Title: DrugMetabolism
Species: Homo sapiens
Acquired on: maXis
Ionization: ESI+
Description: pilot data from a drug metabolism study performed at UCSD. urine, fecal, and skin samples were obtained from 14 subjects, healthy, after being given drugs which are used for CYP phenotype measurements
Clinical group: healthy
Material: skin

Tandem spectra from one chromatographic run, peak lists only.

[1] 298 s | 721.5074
pk 718.3033 1
pk 718.5582 1
pk 719.4924 1
pk 721.5076 100

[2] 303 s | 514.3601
pk 81.0252 31
pk 99.0764 14
pk 117.0885 37
pk 118.0934 23
pk 157.1023 82
pk 175.1307 43
pk 177.1132 25
pk 186.1223 100
pk 215.1429 18
pk 233.1751 24
pk 244.1669 23
pk 251.1844 30
pk 256.1610 12
pk 273.1793 19
pk 291.2162 20
pk 313.1983 16
pk 331.2117 12
pk 371.2386 18
pk 389.2572 46
pk 390.2579 18
pk 445.2749 20
pk 447.2932 43
pk 448.2974 14
pk 503.3270 18
pk 505.3353 17
pk 511.3379 99
pk 511.8352 88
pk 512.3410 49

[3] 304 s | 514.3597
pk 81.0256 34
pk 99.0753 17
pk 117.0874 56
pk 135.1158 21
pk 157.1099 18
pk 175.1098 17
pk 175.1308 37
pk 177.1150 15
pk 183.0627 13
pk 186.1236 61
pk 203.1693 16
pk 215.1438 42
pk 215.2640 13
pk 233.1720 19
pk 244.1639 49
pk 273.1655 19
pk 313.1997 18
pk 331.2074 19
pk 389.2510 22
pk 390.2449 17
pk 447.2878 38
pk 448.2951 40
pk 505.3365 33
pk 511.3373 53
pk 511.8345 100
pk 512.3389 50
pk 512.3974 18
pk 514.3555 19

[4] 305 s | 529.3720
pk 89.0555 1
pk 111.0829 2
pk 127.1122 1
pk 127.1446 1
pk 177.1056 2
pk 265.1422 1
pk 271.2688 3
pk 279.2833 2
pk 316.1719 2
pk 327.1958 4
pk 350.2592 2
pk 486.3272 1
pk 490.3600 1
pk 491.3976 1
pk 509.4178 2
pk 510.4092 3
pk 511.3177 2
pk 513.3915 2
pk 525.8475 3
pk 526.2736 1
pk 526.3623 6
pk 526.4236 4
pk 526.8555 3
pk 527.3438 6
pk 527.3992 2
pk 527.4433 2
pk 527.8539 2
pk 529.3710 100

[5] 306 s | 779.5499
pk 107.0807 1
pk 119.0817 1
pk 128.9680 1
pk 130.0751 1
pk 177.1108 2
pk 277.0480 1
pk 281.2469 1
pk 337.1052 3
pk 353.2681 1
pk 370.3083 1
pk 424.2636 1
pk 441.3132 1
pk 451.2457 1
pk 465.3026 1
pk 469.3355 1
pk 471.2141 1
pk 594.2629 1
pk 601.3671 1
pk 758.5378 1
pk 774.6829 2
pk 775.4778 4
pk 775.5588 2
pk 776.4717 2
pk 776.5400 2
pk 777.4131 1
pk 777.4950 3
pk 777.5306 5
pk 779.5471 100

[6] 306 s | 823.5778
pk 97.0592 1
pk 151.1108 1
pk 250.1334 1
pk 254.1381 1
pk 269.1200 1
pk 325.2957 1
pk 327.2362 1
pk 337.1058 2
pk 365.1384 2
pk 369.2991 2
pk 393.3203 1
pk 395.3529 1
pk 409.3152 1
pk 479.2568 2
pk 479.2856 1
pk 507.3168 1
pk 513.3088 1
pk 563.3267 1
pk 729.5187 1
pk 803.5198 1
pk 819.5285 7
pk 819.6406 3
pk 820.5538 5
pk 820.6097 3
pk 821.5005 3
pk 821.5533 4
pk 821.6047 2
pk 823.5745 100

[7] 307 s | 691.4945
pk 151.1058 2
pk 152.1125 1
pk 177.1051 2
pk 194.1644 2
pk 210.1145 1
pk 240.0131 2
pk 278.9085 1
pk 301.7148 1
pk 325.2614 1
pk 337.1050 1
pk 365.1153 2
pk 378.7218 1
pk 409.2179 1
pk 415.2404 2
pk 451.2675 2
pk 452.2733 2
pk 452.7052 1
pk 468.2574 1
pk 503.3268 1
pk 507.4996 2
pk 517.3171 1
pk 567.5873 1
pk 677.4439 1
pk 688.4633 4
pk 689.3617 1
pk 689.4722 7
pk 689.7709 1
pk 691.4958 100

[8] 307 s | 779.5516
pk 147.1139 1
pk 167.0868 1
pk 178.1148 2
pk 277.2256 1
pk 281.1798 1
pk 303.2767 1
pk 335.1835 1
pk 337.1111 2
pk 348.2614 1
pk 355.2784 2
pk 357.2757 1
pk 363.1545 1
pk 369.2966 1
pk 449.3051 2
pk 463.3383 2
pk 465.3462 1
pk 503.7474 1
pk 542.3096 2
pk 615.4156 1
pk 767.9744 1
pk 775.4468 2
pk 775.5291 3
pk 775.5580 2
pk 776.5062 2
pk 776.5971 2
pk 777.4515 4
pk 777.5339 8
pk 779.5471 100

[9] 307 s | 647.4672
pk 107.0664 1
pk 149.0548 1
pk 217.1054 1
pk 225.1660 1
pk 232.1640 1
pk 233.8193 1
pk 234.9482 1
pk 241.1279 1
pk 337.1034 26
pk 338.1039 2
pk 345.1946 1
pk 350.1573 1
pk 351.2484 1
pk 353.2199 1
pk 457.7024 1
pk 484.2746 1
pk 485.3754 1
pk 570.3888 1
pk 580.0234 1
pk 580.4379 1
pk 610.3427 1
pk 638.8923 1
pk 641.4304 1
pk 644.4029 1
pk 644.4669 3
pk 645.0369 1
pk 645.4380 6
pk 647.4671 100

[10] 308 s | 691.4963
pk 155.0988 1
pk 158.0524 1
pk 171.1069 1
pk 177.1158 1
pk 178.1226 1
pk 179.1072 1
pk 212.1396 1
pk 261.1065 1
pk 273.1602 1
pk 337.1068 1
pk 360.2654 1
pk 379.7392 1
pk 387.2314 1
pk 391.2024 1
pk 451.2674 2
pk 489.2875 1
pk 595.8856 1
pk 637.4409 1
pk 676.4299 1
pk 687.4587 1
pk 688.4273 2
pk 688.4762 1
pk 689.3961 1
pk 689.4359 2
pk 689.4882 2
pk 689.5302 1
pk 689.8026 1
pk 691.4956 100

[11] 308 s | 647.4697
pk 80.0497 2
pk 153.1168 1
pk 177.1507 1
pk 180.1031 1
pk 244.0684 1
pk 249.1654 1
pk 337.0283 1
pk 337.1065 14
pk 338.1097 1
pk 353.2061 1
pk 356.2910 1
pk 365.1410 1
pk 422.3483 1
pk 436.7867 1
pk 497.1754 1
pk 547.8659 1
pk 549.3114 1
pk 627.4603 1
pk 630.4478 1
pk 631.4287 1
pk 643.8666 1
pk 644.4410 3
pk 644.9085 1
pk 645.4225 4
pk 645.4623 3
pk 645.8870 1
pk 645.9310 1
pk 647.4682 100

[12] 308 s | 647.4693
pk 117.0854 1
pk 121.1084 1
pk 123.1117 1
pk 134.0892 1
pk 158.1063 1
pk 217.1970 1
pk 295.2361 1
pk 305.8560 1
pk 335.2114 1
pk 337.1051 11
pk 337.1878 1
pk 338.1124 1
pk 391.1998 1
pk 396.3734 1
pk 439.2544 1
pk 439.2896 1
pk 474.9055 1
pk 484.8208 1
pk 583.9019 1
pk 615.4863 1
pk 629.4885 1
pk 644.4100 1
pk 644.4404 2
pk 644.9304 1
pk 645.0607 1
pk 645.3422 1
pk 645.4041 3
pk 647.4693 100

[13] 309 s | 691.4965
pk 214.1441 1
pk 232.1080 1
pk 264.1948 1
pk 281.2443 1
pk 289.1252 1
pk 326.2464 1
pk 337.1095 1
pk 365.1344 1
pk 367.1318 1
pk 378.3500 1
pk 393.2133 1
pk 487.3021 1
pk 510.4160 2
pk 518.3015 1
pk 563.3456 1
pk 610.3425 1
pk 619.4410 1
pk 620.4067 1
pk 661.9031 1
pk 670.5320 1
pk 671.4891 1
pk 672.4768 1
pk 688.4164 1
pk 688.4642 2
pk 688.5098 1
pk 688.5494 1
pk 689.4807 3
pk 691.4957 100

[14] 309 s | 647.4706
pk 83.0802 1
pk 126.0885 1
pk 171.1176 1
pk 172.1178 1
pk 207.1322 1
pk 232.1367 1
pk 234.1244 1
pk 281.2780 1
pk 297.2082 1
pk 303.1974 1
pk 303.2408 1
pk 319.2287 1
pk 337.0289 1
pk 337.1049 12
pk 338.1115 1
pk 352.2198 1
pk 403.2238 1
pk 457.2861 1
pk 474.9035 1
pk 476.3322 1
pk 504.3328 1
pk 644.4252 2
pk 644.5096 1
pk 645.3775 1
pk 645.4537 3
pk 645.7342 1
pk 647.4686 100

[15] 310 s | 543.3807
pk 81.0261 21
pk 99.0755 17
pk 101.0934 7
pk 115.0695 11
pk 117.0883 40
pk 157.1010 45
pk 175.1309 32
pk 177.1183 7
pk 186.1223 100
pk 206.1383 12
pk 215.1446 38
pk 233.1737 14
pk 244.1616 21
pk 273.1827 10
pk 291.2119 13
pk 309.2287 8
pk 329.1903 8
pk 331.2150 14
pk 371.2381 7
pk 389.2518 29
pk 390.2558 11
pk 447.2887 30
pk 448.3060 8
pk 503.3309 8
pk 505.3355 15
pk 524.4156 6
pk 541.3456 14
pk 541.3857 17

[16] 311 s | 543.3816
pk 81.0263 9
pk 99.0725 10
pk 101.0926 10
pk 115.0678 12
pk 117.0872 50
pk 157.0989 45
pk 175.1310 21
pk 186.1225 100
pk 206.1390 10
pk 215.1446 37
pk 233.1736 25
pk 244.1649 32
pk 273.1734 12
pk 291.2209 12
pk 302.2064 9
pk 313.1996 11
pk 331.2057 14
pk 371.2420 17
pk 387.2381 12
pk 389.2545 26
pk 447.2916 43
pk 448.2846 11
pk 505.3341 34
pk 540.3701 12
pk 541.3308 19
pk 541.3680 22
pk 541.4028 12
pk 543.3818 15

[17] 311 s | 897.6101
pk 89.0526 1
pk 133.0745 1
pk 177.1065 1
pk 203.1317 1
pk 215.1292 1
pk 278.2126 1
pk 415.3347 1
pk 451.3271 1
pk 453.3139 1
pk 455.3349 1
pk 463.2883 1
pk 463.3258 1
pk 465.3321 2
pk 475.3353 1
pk 479.3653 1
pk 485.3246 1
pk 497.3777 1
pk 520.3597 1
pk 570.3141 1
pk 618.8290 1
pk 893.0228 1
pk 893.6055 2
pk 893.6606 3
pk 894.6079 1
pk 894.6627 2
pk 895.5694 1
pk 895.6501 2
pk 897.6093 100

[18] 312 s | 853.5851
pk 89.0564 1
pk 103.0699 1
pk 495.3720 1
pk 597.4180 1
pk 849.5804 1
pk 849.6311 1
pk 850.5318 1
pk 850.6403 1
pk 851.5201 1
pk 853.5859 100

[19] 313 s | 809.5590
pk 495.2578 1
pk 805.5822 2
pk 806.5892 1
pk 807.4959 1
pk 807.5610 1
pk 809.5594 100

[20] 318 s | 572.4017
pk 81.0256 20
pk 99.0752 12
pk 101.0927 7
pk 117.0877 35
pk 157.1009 38
pk 173.1184 10
pk 175.1307 19
pk 186.1222 89
pk 215.1453 59
pk 233.1755 24
pk 244.1650 28
pk 255.1551 12
pk 273.1885 26
pk 291.2147 8
pk 293.2027 7
pk 313.2019 9
pk 331.2043 15
pk 337.1011 8
pk 389.2474 35
pk 447.2933 42
pk 487.3152 9
pk 505.3357 20
pk 546.3846 8
pk 552.4193 7
pk 563.3878 9
pk 569.4003 100
pk 570.4036 42
pk 570.4702 7

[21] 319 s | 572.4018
pk 81.0267 12
pk 99.0758 7
pk 117.0879 41
pk 157.1018 23
pk 175.1293 28
pk 186.1225 52
pk 215.1453 31
pk 233.1708 22
pk 234.1824 8
pk 235.1588 6
pk 244.1668 19
pk 255.1566 7
pk 262.1953 8
pk 273.1868 18
pk 302.2067 6
pk 331.2210 13
pk 389.2518 29
pk 390.2505 8
pk 393.3546 16
pk 411.3616 8
pk 445.2783 8
pk 447.2900 31
pk 505.3360 14
pk 563.3792 12
pk 564.3825 8
pk 569.4018 100
pk 570.4077 44
pk 572.4034 10

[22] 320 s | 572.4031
pk 79.0571 6
pk 99.0757 8
pk 117.0865 27
pk 157.1003 18
pk 166.1248 7
pk 175.1315 24
pk 185.1211 6
pk 186.1208 58
pk 215.1434 19
pk 244.1688 19
pk 273.1874 6
pk 291.2177 5
pk 295.2274 7
pk 371.2361 8
pk 389.2480 26
pk 393.3539 10
pk 394.3600 6
pk 413.3818 6
pk 445.2779 9
pk 447.2975 16
pk 448.2998 12
pk 505.3285 13
pk 563.3745 12
pk 564.3845 6
pk 569.4053 100
pk 569.4727 7
pk 570.4045 55
pk 572.4095 8

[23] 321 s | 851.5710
pk 133.0901 3
pk 209.1132 3
pk 215.0624 3
pk 283.1697 3
pk 283.2583 5
pk 356.0673 3
pk 357.0711 3
pk 413.3198 5
pk 423.1918 4
pk 445.2846 3
pk 445.3972 3
pk 471.3621 3
pk 486.4408 3
pk 539.1893 4
pk 608.8260 3
pk 655.3708 3
pk 764.5865 3
pk 799.5350 3
pk 829.5704 4
pk 834.9875 3
pk 847.5730 5
pk 847.6829 3
pk 847.7484 4
pk 848.5327 5
pk 848.6017 3
pk 849.5295 11
pk 849.5885 14
pk 851.5690 100

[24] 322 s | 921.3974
pk 87.0385 7
pk 89.0543 8
pk 155.1046 10
pk 203.1279 8
pk 286.1816 7
pk 457.3053 9
pk 458.2597 7
pk 461.3525 7
pk 466.3981 9
pk 472.3466 7
pk 477.3570 9
pk 479.3331 13
pk 543.3826 7
pk 554.3186 7
pk 565.3972 7
pk 575.3931 10
pk 617.3072 10
pk 617.4412 7
pk 623.0394 7
pk 667.4921 7
pk 784.5020 7
pk 917.5201 9
pk 917.6189 26
pk 918.5922 18
pk 918.6641 15
pk 919.5101 9
pk 919.6074 13
pk 921.3983 100

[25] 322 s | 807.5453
pk 89.0550 2
pk 135.0767 2
pk 222.1027 2
pk 264.8353 3
pk 293.2145 3
pk 299.0560 2
pk 305.1652 2
pk 337.1018 3
pk 337.1295 2
pk 347.2509 2
pk 355.0711 5
pk 365.1532 3
pk 490.3549 6
pk 493.3249 3
pk 493.3679 3
pk 495.3245 2
pk 545.3323 2
pk 632.4081 2
pk 647.5489 2
pk 803.5357 6
pk 804.4293 3
pk 804.5262 8
pk 804.5602 7
pk 805.0170 11
pk 805.4722 4
pk 805.5499 11
pk 805.6183 3
pk 807.5447 100

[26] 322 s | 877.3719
pk 148.1222 6
pk 209.1093 6
pk 211.1019 10
pk 211.2052 8
pk 235.1203 6
pk 239.0988 6
pk 247.0527 6
pk 277.1741 6
pk 336.1942 8
pk 350.3386 7
pk 430.7924 7
pk 443.2524 7
pk 455.3314 11
pk 503.3044 6
pk 530.5038 6
pk 559.2905 7
pk 560.2858 13
pk 592.8034 7
pk 641.3895 8
pk 873.5314 17
pk 873.6193 20
pk 874.2416 8
pk 874.5465 11
pk 874.6048 22
pk 875.4231 7
pk 875.4735 15
pk 875.5755 30
pk 877.3715 100

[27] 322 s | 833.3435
pk 117.0939 4
pk 133.0827 4
pk 175.1039 4
pk 284.2635 3
pk 287.8506 3
pk 307.1826 3
pk 365.2420 3
pk 396.3345 3
pk 403.2444 4
pk 445.3276 4
pk 456.0999 3
pk 477.7817 3
pk 487.3109 4
pk 517.2924 4
pk 523.3616 4
pk 635.5118 3
pk 690.5036 3
pk 829.3837 3
pk 829.4790 6
pk 829.5646 8
pk 830.5185 6
pk 830.5605 9
pk 830.6072 8
pk 830.9542 3
pk 831.4607 5
pk 831.5682 14
pk 831.7385 3
pk 833.3466 100

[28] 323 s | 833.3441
pk 133.0843 6
pk 233.1779 7
pk 237.2004 6
pk 285.1831 9
pk 311.2017 6
pk 337.1021 7
pk 338.1099 6
pk 363.1158 9
pk 363.2297 7
pk 395.1815 7
pk 412.3202 6
pk 417.3492 6
pk 422.3350 8
pk 433.2704 7
pk 477.2707 7
pk 489.3518 7
pk 501.3552 9
pk 659.4435 8
pk 755.2753 10
pk 829.3766 11
pk 829.5633 24
pk 830.2387 6
pk 830.4716 7
pk 830.5504 39
pk 830.6226 14
pk 831.3912 9
pk 831.5541 33
pk 833.3440 100

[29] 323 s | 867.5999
pk 95.0811 7
pk 189.0871 6
pk 195.8035 9
pk 217.1099 6
pk 277.2331 9
pk 295.2205 8
pk 315.1938 6
pk 337.0748 9
pk 418.3070 7
pk 423.3372 8
pk 445.2238 10
pk 451.3591 7
pk 463.3426 8
pk 517.3258 6
pk 551.3184 100
pk 552.3258 39
pk 553.3229 15
pk 592.7542 7
pk 649.9481 8
pk 666.5811 7
pk 776.5191 8
pk 828.2501 12
pk 863.5123 20
pk 863.6167 36
pk 864.5281 14
pk 864.5986 45
pk 865.5847 16
pk 867.5953 89

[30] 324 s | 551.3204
pk 85.0576 1
pk 127.1464 1
pk 128.1400 1
pk 153.0622 1
pk 193.1199 1
pk 203.1920 1
pk 261.0406 1
pk 269.9256 1
pk 307.1140 1
pk 365.1308 1
pk 371.1158 1
pk 449.2491 2
pk 451.2717 1
pk 463.3378 1
pk 477.2510 2
pk 478.2558 2
pk 493.2157 1
pk 495.2661 1
pk 496.2661 1
pk 509.3208 3
pk 523.2693 1
pk 528.6374 1
pk 547.4198 1
pk 548.1844 1
pk 548.3969 3
pk 549.3086 16
pk 549.3763 3
pk 551.3195 100

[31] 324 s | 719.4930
pk 81.0645 2
pk 117.0884 4
pk 133.0964 2
pk 137.1019 2
pk 157.1008 2
pk 175.1295 2
pk 228.1636 3
pk 241.2181 2
pk 291.2126 2
pk 344.8924 2
pk 355.0696 2
pk 365.1327 2
pk 424.2570 2
pk 441.2928 2
pk 471.3327 2
pk 540.7923 2
pk 603.4171 2
pk 715.4515 2
pk 715.5047 2
pk 715.8332 2
pk 716.3979 3
pk 716.4594 15
pk 716.5530 2
pk 716.9617 9
pk 717.3867 2
pk 717.4641 15
pk 717.9682 4
pk 719.4886 100

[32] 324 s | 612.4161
pk 99.0723 3
pk 117.0833 2
pk 125.0972 2
pk 171.0976 2
pk 186.1251 4
pk 189.1580 2
pk 215.1459 3
pk 237.1511 2
pk 239.1146 2
pk 261.1849 2
pk 262.2159 3
pk 283.2617 3
pk 325.2019 2
pk 391.3064 2
pk 411.3615 4
pk 412.3623 4
pk 429.3806 5
pk 475.3538 2
pk 535.2645 2
pk 593.4269 3
pk 608.9348 2
pk 609.0667 2
pk 609.3331 5
pk 609.4076 3
pk 609.4733 7
pk 610.3996 4
pk 610.4341 2
pk 612.4129 100

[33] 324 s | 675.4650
pk 113.0589 2
pk 133.0933 2
pk 172.1029 2
pk 195.0952 1
pk 217.1966 2
pk 220.1364 2
pk 241.1460 2
pk 251.1305 2
pk 259.1601 1
pk 289.1704 1
pk 310.1681 2
pk 337.0977 8
pk 355.0734 2
pk 355.2333 1
pk 365.1321 22
pk 366.1473 2
pk 375.1672 1
pk 409.2078 1
pk 441.2099 1
pk 519.3118 2
pk 592.9890 2
pk 601.3183 2
pk 613.7230 2
pk 671.4432 2
pk 671.4759 4
pk 672.4687 3
pk 673.4715 8
pk 675.4659 100

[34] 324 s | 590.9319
pk 87.0405 51
pk 99.0768 42
pk 108.0822 100
pk 115.0719 23
pk 117.0866 42
pk 133.0813 17
pk 137.1051 30
pk 157.1251 14
pk 159.1340 19
pk 166.1281 21
pk 173.0974 11
pk 175.1305 65
pk 179.1389 12
pk 204.1488 15
pk 205.1019 14
pk 207.0948 17
pk 233.1829 24
pk 279.2379 28
pk 291.2076 17
pk 393.3416 21
pk 411.3649 29
pk 412.4012 12
pk 413.3816 19
pk 587.4057 29
pk 588.4127 22
pk 588.4583 18
pk 589.3591 29
pk 589.4074 51

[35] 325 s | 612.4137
pk 125.1326 1
pk 173.1302 2
pk 176.1360 1
pk 186.1258 1
pk 189.1247 1
pk 217.1157 1
pk 244.1634 3
pk 283.2635 9
pk 284.2667 2
pk 295.2322 1
pk 365.1358 2
pk 369.3457 1
pk 371.0985 1
pk 389.2500 3
pk 404.3686 1
pk 422.4070 1
pk 447.2881 1
pk 537.3060 1
pk 538.3054 2
pk 573.3957 1
pk 609.3115 1
pk 609.4016 4
pk 609.4324 3
pk 609.4706 4
pk 609.9036 1
pk 610.4057 1
pk 610.4460 1
pk 612.4130 100

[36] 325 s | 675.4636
pk 89.0524 3
pk 133.0880 1
pk 183.0946 2
pk 190.0992 1
pk 213.1089 2
pk 233.1367 1
pk 236.0864 2
pk 247.0564 2
pk 251.1621 1
pk 282.2159 2
pk 309.1859 1
pk 312.0617 1
pk 337.0975 9
pk 338.1103 2
pk 365.1352 14
pk 366.1398 4
pk 367.1641 1
pk 371.1423 1
pk 381.2925 1
pk 418.2527 1
pk 432.3031 1
pk 656.5052 1
pk 671.4846 3
pk 672.4528 8
pk 672.9304 7
pk 673.4437 9
pk 673.4874 12
pk 675.4667 100

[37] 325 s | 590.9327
pk 87.0389 14
pk 99.0761 18
pk 108.0818 85
pk 115.0779 24
pk 117.0873 48
pk 137.1027 100
pk 157.1179 19
pk 166.1267 52
pk 175.1328 58
pk 183.1364 14
pk 204.1533 39
pk 224.1726 13
pk 233.1764 59
pk 262.1961 24
pk 277.2162 12
pk 291.2094 10
pk 367.2694 19
pk 411.3598 19
pk 412.3549 10
pk 425.3091 10
pk 429.3741 25
pk 542.4104 9
pk 587.4113 63
pk 587.8995 15
pk 588.3403 11
pk 588.4142 63
pk 589.3356 11
pk 589.4127 43

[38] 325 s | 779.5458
pk 123.0404 4
pk 133.0411 3
pk 221.0022 4
pk 267.1030 3
pk 278.2118 5
pk 295.2258 4
pk 337.1016 7
pk 338.1080 5
pk 339.3247 4
pk 365.1354 5
pk 403.3305 5
pk 463.3167 9
pk 465.2984 12
pk 598.4520 3
pk 607.4666 4
pk 694.4315 5
pk 707.3472 4
pk 728.4756 3
pk 762.2587 4
pk 775.4774 6
pk 775.5545 16
pk 776.4506 4
pk 776.5533 10
pk 776.5964 8
pk 777.4522 7
pk 777.5096 12
pk 777.5474 11
pk 779.5479 100

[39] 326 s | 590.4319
pk 99.0772 5
pk 108.0819 25
pk 115.0695 6
pk 117.0869 17
pk 118.0883 2
pk 137.1036 17
pk 157.1173 5
pk 166.1247 20
pk 175.1303 20
pk 176.1356 6
pk 195.1459 7
pk 204.1510 9
pk 215.1635 4
pk 233.1767 14
pk 262.1914 5
pk 277.2213 2
pk 279.2321 2
pk 291.2133 3
pk 309.2305 5
pk 367.2742 4
pk 411.3651 4
pk 425.3099 5
pk 483.3538 3
pk 542.2422 2
pk 587.3345 3
pk 587.4122 100
pk 588.4179 42
pk 588.8730 2

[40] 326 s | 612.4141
pk 81.0244 2
pk 127.1452 3
pk 133.0849 2
pk 201.1629 3
pk 205.0998 2
pk 244.1658 3
pk 263.2393 2
pk 273.1791 3
pk 283.2618 18
pk 283.3169 2
pk 284.2721 3
pk 317.1729 3
pk 331.2268 2
pk 331.7272 2
pk 515.1088 2
pk 515.3071 2
pk 537.3087 2
pk 563.3670 2
pk 569.3354 2
pk 595.4967 2
pk 609.3422 4
pk 609.4163 5
pk 609.4776 4
pk 609.4877 4
pk 609.9206 3
pk 610.3557 2
pk 610.4387 4
pk 612.4145 100

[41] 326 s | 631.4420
pk 87.0470 2
pk 108.0809 3
pk 159.1142 3
pk 167.1483 2
pk 189.1066 2
pk 259.2546 2
pk 273.1797 2
pk 284.2650 2
pk 287.2000 2
pk 319.1830 2
pk 319.2309 4
pk 321.2214 2
pk 331.2325 2
pk 335.2188 6
pk 335.2800 2
pk 337.1072 2
pk 353.1960 2
pk 356.0774 2
pk 371.0991 2
pk 390.3406 2
pk 411.3648 2
pk 521.1879 2
pk 611.4333 2
pk 628.4044 5
pk 628.4487 5
pk 628.5349 4
pk 629.4409 31
pk 631.4433 100

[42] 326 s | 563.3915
pk 124.0478 17
pk 163.0721 7
pk 165.0858 23
pk 166.0865 8
pk 207.0963 32
pk 207.1351 100
pk 208.1060 23
pk 208.1382 9
pk 209.1102 8
pk 221.1166 14
pk 249.1462 12
pk 251.1271 31
pk 266.1506 11
pk 267.1551 41
pk 268.1608 6
pk 283.2628 38
pk 298.1383 49
pk 299.1382 6
pk 337.2407 10
pk 365.2598 6
pk 395.2444 8
pk 560.1378 23
pk 560.3146 6
pk 560.3585 7
pk 561.1316 42
pk 561.3892 28
pk 561.4526 7
pk 563.3923 74

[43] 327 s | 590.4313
pk 87.0394 9
pk 99.0756 8
pk 101.0924 6
pk 108.0816 20
pk 115.0723 11
pk 117.0874 19
pk 137.1036 21
pk 146.1112 3
pk 166.1257 27
pk 175.1324 32
pk 195.1457 7
pk 199.1454 3
pk 204.1520 11
pk 233.1718 11
pk 262.1972 5
pk 277.2187 3
pk 291.2121 3
pk 291.2325 3
pk 291.7155 4
pk 309.2292 3
pk 355.0742 3
pk 367.2800 3
pk 411.3624 5
pk 413.3904 3
pk 425.3109 3
pk 483.3464 3
pk 587.4112 100
pk 588.4144 33

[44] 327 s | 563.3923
pk 124.0458 17
pk 165.0885 16
pk 207.0971 29
pk 207.1346 100
pk 208.1346 14
pk 221.1174 5
pk 225.1466 6
pk 238.1076 6
pk 249.1201 6
pk 249.1456 13
pk 250.1492 13
pk 251.1252 31
pk 252.1291 13
pk 266.1501 29
pk 267.1564 56
pk 283.2621 29
pk 298.1409 41
pk 319.2239 10
pk 337.1099 5
pk 337.2345 5
pk 365.2716 7
pk 395.2396 15
pk 560.3869 8
pk 560.4280 12
pk 561.1350 7
pk 561.3645 18
pk 561.4105 17
pk 563.3935 84

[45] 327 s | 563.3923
pk 124.0454 14
pk 165.0881 22
pk 207.0982 18
pk 207.1340 100
pk 208.1028 6
pk 208.1391 9
pk 238.1223 4
pk 249.1397 10
pk 251.1253 33
pk 252.1271 3
pk 265.1436 4
pk 266.1477 22
pk 267.1560 36
pk 268.1610 7
pk 281.1352 4
pk 283.2649 2
pk 293.2118 3
pk 298.1390 41
pk 299.1456 8
pk 335.2174 3
pk 337.2381 6
pk 379.2773 3
pk 395.2392 4
pk 409.2569 6
pk 560.4187 11
pk 561.3413 3
pk 561.3926 6
pk 563.3907 79

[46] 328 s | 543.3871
pk 85.0999 2
pk 107.0829 2
pk 140.1460 2
pk 165.1115 2
pk 203.0508 4
pk 206.1196 2
pk 213.1240 3
pk 255.1205 3
pk 257.2461 2
pk 259.0388 3
pk 263.1145 3
pk 283.2447 3
pk 337.1820 3
pk 340.3277 2
pk 397.3215 3
pk 456.2667 2
pk 456.7277 4
pk 463.0774 3
pk 471.2564 3
pk 483.3397 3
pk 495.4091 2
pk 507.2928 2
pk 540.3630 4
pk 540.8522 3
pk 541.3528 10
pk 541.3956 15
pk 541.4655 4
pk 543.3862 100

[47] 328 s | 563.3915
pk 101.0527 3
pk 124.0467 14
pk 165.0852 20
pk 179.0659 3
pk 207.1003 18
pk 207.1338 100
pk 208.1039 8
pk 208.1399 12
pk 238.1190 4
pk 249.1469 15
pk 250.1479 4
pk 251.1245 31
pk 252.1234 3
pk 265.1402 4
pk 266.1494 22
pk 267.1560 41
pk 268.1597 11
pk 281.1329 4
pk 298.1393 45
pk 299.1442 6
pk 337.2369 10
pk 365.2664 4
pk 395.2416 6
pk 409.2561 12
pk 410.2589 4
pk 560.4217 56
pk 561.4251 19
pk 563.3918 82

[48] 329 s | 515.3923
pk 87.0440 1
pk 145.0448 1
pk 163.1334 1
pk 189.1158 1
pk 239.1696 1
pk 249.1594 1
pk 256.1656 1
pk 365.1377 1
pk 437.3477 1
pk 453.3378 1
pk 472.3787 1
pk 474.0526 1
pk 475.2931 1
pk 476.3258 1
pk 477.3375 4
pk 478.3445 1
pk 479.3184 1
pk 486.8168 1
pk 494.3878 1
pk 495.3542 1
pk 495.4267 1
pk 497.3860 1
pk 512.2128 1
pk 512.3108 1
pk 512.3608 7
pk 513.2665 1
pk 513.3659 7
pk 515.3920 100

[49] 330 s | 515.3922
pk 89.0536 2
pk 90.0868 1
pk 113.1265 1
pk 171.1090 2
pk 199.1474 1
pk 206.1655 1
pk 227.1413 1
pk 240.1993 3
pk 307.1236 2
pk 309.1624 1
pk 359.2274 1
pk 363.1544 1
pk 365.1680 1
pk 415.2761 1
pk 461.3341 1
pk 469.3667 1
pk 469.4099 1
pk 471.1903 1
pk 475.3202 2
pk 477.3373 2
pk 478.3419 1
pk 483.3703 1
pk 497.3724 2
pk 498.3968 1
pk 499.3868 2
pk 512.3640 13
pk 513.3687 8
pk 515.3922 100

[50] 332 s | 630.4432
pk 81.0249 17
pk 99.0767 21
pk 115.0759 17
pk 117.0885 47
pk 157.1010 36
pk 175.1323 13
pk 186.1225 100
pk 215.1429 40
pk 233.1673 25
pk 244.1646 36
pk 273.1845 31
pk 293.2064 17
pk 331.2017 13
pk 351.2116 13
pk 371.2531 20
pk 387.2490 18
pk 389.2490 27
pk 390.2475 12
pk 447.2906 34
pk 447.3206 18
pk 487.3270 13
pk 505.3351 31
pk 563.3726 21
pk 621.4135 15
pk 627.4390 42
pk 628.4120 22
pk 628.4422 20
pk 630.4496 57

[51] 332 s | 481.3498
pk 90.0560 2
pk 125.0557 4
pk 133.0779 2
pk 154.0582 2
pk 167.0657 2
pk 191.9766 2
pk 195.1018 2
pk 196.0979 1
pk 197.1117 1
pk 202.1505 2
pk 206.0833 2
pk 255.1170 2
pk 279.1699 2
pk 285.1326 2
pk 295.2230 1
pk 309.9523 2
pk 310.2648 2
pk 337.2722 2
pk 369.1123 2
pk 415.3882 2
pk 425.3215 2
pk 433.2871 2
pk 439.2876 2
pk 441.3368 2
pk 464.3809 2
pk 478.3425 6
pk 479.3548 5
pk 481.3503 100
